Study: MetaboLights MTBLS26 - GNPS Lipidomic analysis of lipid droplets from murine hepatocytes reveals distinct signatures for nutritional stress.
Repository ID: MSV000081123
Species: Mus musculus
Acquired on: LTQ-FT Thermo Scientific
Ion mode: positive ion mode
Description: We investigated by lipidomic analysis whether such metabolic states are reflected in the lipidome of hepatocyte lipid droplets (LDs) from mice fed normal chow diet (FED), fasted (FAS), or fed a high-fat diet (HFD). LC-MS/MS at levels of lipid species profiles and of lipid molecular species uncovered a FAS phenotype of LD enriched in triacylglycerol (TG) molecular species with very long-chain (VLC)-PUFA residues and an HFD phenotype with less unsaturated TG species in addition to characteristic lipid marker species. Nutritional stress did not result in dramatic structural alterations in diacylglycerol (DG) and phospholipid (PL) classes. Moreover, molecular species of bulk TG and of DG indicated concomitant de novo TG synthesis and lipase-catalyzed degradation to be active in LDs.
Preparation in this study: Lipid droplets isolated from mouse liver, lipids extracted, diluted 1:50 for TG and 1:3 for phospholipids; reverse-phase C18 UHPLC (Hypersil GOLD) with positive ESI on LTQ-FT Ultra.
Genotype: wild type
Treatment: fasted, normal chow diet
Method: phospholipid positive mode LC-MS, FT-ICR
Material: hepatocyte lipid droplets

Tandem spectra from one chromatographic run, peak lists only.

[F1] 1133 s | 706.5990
|Product m/z|Abundance|
|---:|---:|
|409.238|42|
|411.269|20|
|435.301|30|
|463.323|100|
|465.338|22|
|519.364|22|
|545.366|69|
|573.406|35|
|671.447|20|
|689.415|76|

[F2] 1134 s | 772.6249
|Product m/z|Abundance|
|---:|---:|
|197.061|100|
|489.410|18|
|515.401|32|
|599.410|29|
|600.506|47|
|601.490|19|
|709.581|14|
|727.577|53|
|754.581|23|
|755.674|21|

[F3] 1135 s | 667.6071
|Product m/z|Abundance|
|---:|---:|
|327.318|14|
|341.129|12|
|349.316|16|
|365.319|10|
|383.281|23|
|403.397|15|
|423.046|11|
|439.359|22|
|575.950|19|
|649.601|100|

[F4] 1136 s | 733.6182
|Product m/z|Abundance|
|---:|---:|
|435.303|24|
|437.315|18|
|461.274|13|
|463.300|35|
|464.320|14|
|571.438|40|
|572.411|25|
|599.391|13|
|715.507|100|
|716.497|71|

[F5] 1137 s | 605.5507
|Product m/z|Abundance|
|---:|---:|
|247.223|15|
|264.215|100|
|265.234|85|
|267.078|9|
|282.263|10|
|293.243|26|
|341.251|19|
|531.464|7|
|586.515|26|
|587.431|34|

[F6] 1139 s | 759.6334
|Product m/z|Abundance|
|---:|---:|
|461.271|21|
|462.318|5|
|463.310|36|
|464.343|9|
|597.437|47|
|598.431|17|
|723.496|10|
|724.521|6|
|741.499|100|
|742.502|51|

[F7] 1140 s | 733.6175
|Product m/z|Abundance|
|---:|---:|
|435.327|30|
|437.296|20|
|461.277|16|
|463.287|34|
|464.289|17|
|571.383|43|
|572.353|33|
|599.435|15|
|715.507|95|
|716.483|100|

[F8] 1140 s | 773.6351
|Product m/z|Abundance|
|---:|---:|
|197.111|86|
|443.260|45|
|491.482|32|
|493.430|44|
|516.425|47|
|517.454|100|
|575.534|48|
|600.492|51|
|632.557|36|
|728.537|30|

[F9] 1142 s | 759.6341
|Product m/z|Abundance|
|---:|---:|
|461.320|21|
|462.373|7|
|463.317|36|
|464.313|12|
|597.443|44|
|598.456|24|
|723.510|11|
|724.509|8|
|741.542|100|
|742.510|57|

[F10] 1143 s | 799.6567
|Product m/z|Abundance|
|---:|---:|
|443.491|19|
|463.352|17|
|517.472|36|
|519.497|33|
|543.350|100|
|571.312|20|
|576.489|29|
|645.619|22|
|780.895|17|
|781.679|33|

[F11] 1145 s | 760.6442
|Product m/z|Abundance|
|---:|---:|
|461.336|6|
|462.306|11|
|463.341|12|
|464.330|18|
|597.533|9|
|598.445|31|
|599.460|3|
|724.483|10|
|742.491|100|
|743.559|7|

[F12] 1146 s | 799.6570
|Product m/z|Abundance|
|---:|---:|
|516.454|26|
|519.452|24|
|541.426|26|
|543.408|100|
|576.485|22|
|599.457|25|
|627.445|22|
|645.591|56|
|739.605|36|
|780.478|42|

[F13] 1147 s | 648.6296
|Product m/z|Abundance|
|---:|---:|
|185.136|9|
|281.047|32|
|342.306|12|
|363.337|10|
|441.133|10|
|442.415|53|
|592.234|11|
|600.631|23|
|630.428|100|
|630.982|40|

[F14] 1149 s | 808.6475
|Product m/z|Abundance|
|---:|---:|
|293.180|8|
|311.212|14|
|463.284|100|
|487.297|12|
|489.334|7|
|511.316|13|
|534.361|5|
|647.436|16|
|773.497|6|
|791.532|54|

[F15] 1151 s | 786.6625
|Product m/z|Abundance|
|---:|---:|
|463.261|14|
|464.303|20|
|488.295|13|
|490.348|12|
|597.510|11|
|598.448|26|
|624.427|10|
|750.518|12|
|768.509|100|
|769.493|19|

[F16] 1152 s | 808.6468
|Product m/z|Abundance|
|---:|---:|
|293.175|10|
|311.184|13|
|463.297|100|
|487.340|11|
|489.301|7|
|511.302|14|
|534.348|7|
|647.372|16|
|773.552|7|
|791.503|57|

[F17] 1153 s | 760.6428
|Product m/z|Abundance|
|---:|---:|
|461.372|7|
|462.331|10|
|463.331|14|
|464.335|19|
|572.401|6|
|597.435|7|
|598.422|29|
|724.471|11|
|742.474|100|
|743.462|12|

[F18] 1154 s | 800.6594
|Product m/z|Abundance|
|---:|---:|
|310.172|28|
|461.236|48|
|498.556|28|
|518.557|70|
|519.468|40|
|543.440|100|
|544.410|78|
|618.173|28|
|646.481|54|
|783.496|63|

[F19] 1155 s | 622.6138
|Product m/z|Abundance|
|---:|---:|
|219.231|6|
|250.314|7|
|269.039|6|
|294.221|17|
|312.317|7|
|351.150|15|
|352.261|29|
|574.423|11|
|604.585|100|
|605.329|7|

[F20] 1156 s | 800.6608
|Product m/z|Abundance|
|---:|---:|
|472.337|55|
|517.333|100|
|518.323|39|
|520.675|50|
|543.512|69|
|544.422|73|
|599.643|77|
|600.552|59|
|782.910|52|
|783.520|60|

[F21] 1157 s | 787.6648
|Product m/z|Abundance|
|---:|---:|
|459.394|18|
|464.342|17|
|465.433|17|
|489.351|12|
|531.391|16|
|533.453|15|
|598.459|11|
|599.500|23|
|643.338|21|
|769.499|100|

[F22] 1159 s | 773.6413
|Product m/z|Abundance|
|---:|---:|
|196.981|51|
|490.540|39|
|515.410|71|
|516.456|100|
|517.420|68|
|598.554|50|
|600.384|94|
|632.622|59|
|755.409|86|
|756.623|95|

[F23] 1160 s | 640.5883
|Product m/z|Abundance|
|---:|---:|
|311.250|4|
|339.198|21|
|341.217|100|
|360.269|4|
|367.240|37|
|465.409|4|
|479.283|6|
|605.430|39|
|622.500|8|
|623.425|52|

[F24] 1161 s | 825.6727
|Product m/z|Abundance|
|---:|---:|
|543.459|42|
|545.347|46|
|551.466|43|
|569.534|64|
|571.508|47|
|597.487|42|
|766.592|32|
|806.519|28|
|807.573|100|
|808.642|45|

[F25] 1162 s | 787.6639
|Product m/z|Abundance|
|---:|---:|
|184.112|14|
|459.402|17|
|464.273|31|
|465.315|31|
|531.417|21|
|533.354|14|
|599.473|30|
|643.530|24|
|769.483|100|
|770.575|17|

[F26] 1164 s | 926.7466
|Product m/z|Abundance|
|---:|---:|
|599.412|31|
|670.368|49|
|740.680|22|
|758.527|20|
|838.682|43|
|873.696|63|
|875.519|100|
|891.591|41|
|908.862|84|
|909.749|28|

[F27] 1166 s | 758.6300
|Product m/z|Abundance|
|---:|---:|
|437.296|28|
|461.285|15|
|463.282|26|
|487.340|10|
|489.329|10|
|571.360|25|
|573.355|10|
|597.411|27|
|723.527|12|
|741.443|100|

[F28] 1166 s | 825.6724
|Product m/z|Abundance|
|---:|---:|
|542.332|29|
|543.380|22|
|551.392|44|
|568.401|31|
|569.427|43|
|571.557|46|
|597.370|66|
|806.627|35|
|807.499|100|
|808.466|70|

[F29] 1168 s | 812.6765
|Product m/z|Abundance|
|---:|---:|
|514.359|12|
|518.356|13|
|555.415|14|
|570.422|11|
|596.386|17|
|597.351|10|
|650.485|10|
|776.562|11|
|794.490|100|
|795.541|18|

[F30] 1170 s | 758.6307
|Product m/z|Abundance|
|---:|---:|
|437.263|34|
|461.299|15|
|463.284|24|
|487.309|14|
|489.342|13|
|571.402|30|
|573.387|16|
|597.435|24|
|723.517|14|
|741.471|100|
